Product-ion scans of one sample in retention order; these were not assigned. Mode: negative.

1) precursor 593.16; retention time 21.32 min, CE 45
101.65:23
104.61:26
137.37:28
139.42:31
177.33:28
231.57:26
280.92:27
286.83:31
291.02:29
299.41:27
304.34:29
364.43:32
383.65:35
437.17:32
593.16:100

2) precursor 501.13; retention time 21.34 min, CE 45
110.33:24
111.13:22
123.92:26
133.58:21
134.87:22
135.57:21
137.97:22
173.18:30
190.16:26
194.93:21
197.25:24
418.49:22
440.34:21
501.14:100

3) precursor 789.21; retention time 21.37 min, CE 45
105.42:13
105.72:13
107.11:12
109.62:14
128.86:14
129.92:11
132.00:14
146.67:13
164.76:13
207.87:12
269.84:15
281.56:14
329.10:14
400.87:13
415.67:12
789.21:100

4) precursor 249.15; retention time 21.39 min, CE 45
101.16:93
101.34:87
101.69:93
112.63:97
142.38:100
159.62:96
175.77:96
216.27:89

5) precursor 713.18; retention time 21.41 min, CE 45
109.25:24
117.59:17
129.04:21
171.33:22
180.86:20
181.41:24
184.58:21
188.06:18
219.10:20
252.66:22
257.98:20
275.70:19
345.75:20
376.84:19
425.38:19
476.46:21
605.94:21
669.19:28
713.18:100

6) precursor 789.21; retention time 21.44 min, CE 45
103.73:15
118.13:15
134.92:19
135.19:17
187.43:12
204.92:13
215.01:13
215.64:13
325.10:13
354.74:18
357.19:15
386.09:14
401.67:13
428.78:17
462.71:15
508.73:13
520.56:16
562.73:18
575.82:16
789.21:100

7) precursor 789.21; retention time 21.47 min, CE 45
103.99:14
108.50:12
112.58:11
115.64:12
120.53:13
128.18:10
130.11:10
133.46:13
133.76:10
138.71:12
147.67:14
183.75:13
207.25:13
267.13:13
333.23:11
342.96:13
347.90:14
352.01:11
418.79:11
434.61:12
692.92:12
789.21:100

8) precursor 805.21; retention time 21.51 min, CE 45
101.97:83
113.98:75
116.16:82
120.65:85
123.20:73
123.34:79
159.64:93
163.88:91
210.29:94
237.31:98
263.20:75
276.15:77
341.50:81
438.39:100
465.05:75
467.17:78
503.85:83

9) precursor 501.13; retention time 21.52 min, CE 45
113.12:22
113.15:26
113.32:22
196.04:24
366.29:23
426.32:29
501.14:100

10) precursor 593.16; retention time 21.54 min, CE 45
106.47:25
111.69:29
126.37:28
138.93:26
147.65:30
266.70:29
382.58:29
450.02:28
518.72:28
520.70:25
593.16:100

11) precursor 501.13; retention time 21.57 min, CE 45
108.06:23
115.53:22
131.97:20
179.61:25
201.00:20
269.44:18
297.85:21
306.14:27
354.34:23
393.83:21
501.13:100

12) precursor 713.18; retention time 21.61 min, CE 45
136.56:17
148.31:20
154.59:18
162.99:17
214.01:16
219.86:17
274.85:16
365.95:17
399.10:16
425.92:16
556.05:16
669.18:38
713.18:100

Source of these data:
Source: Hevea brasiliensis
Acquired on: Thermo LTQ XL
Preparation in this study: Latex extracted with chloroform then methanol, with LPC 18:1-d7 internal standard. UltiMate 3000 with C18 column, LTQ Orbitrap XL, positive and negative modes. MS-DIAL processing.
Sample: method: negative mode, reversed phase C18; strain: RRIM 600; material: latex; chromatography: Reversed phase; CERI L-column3 C18 Metal-Free column (100 x 2mm, 2µm); sample source: Latex
Project: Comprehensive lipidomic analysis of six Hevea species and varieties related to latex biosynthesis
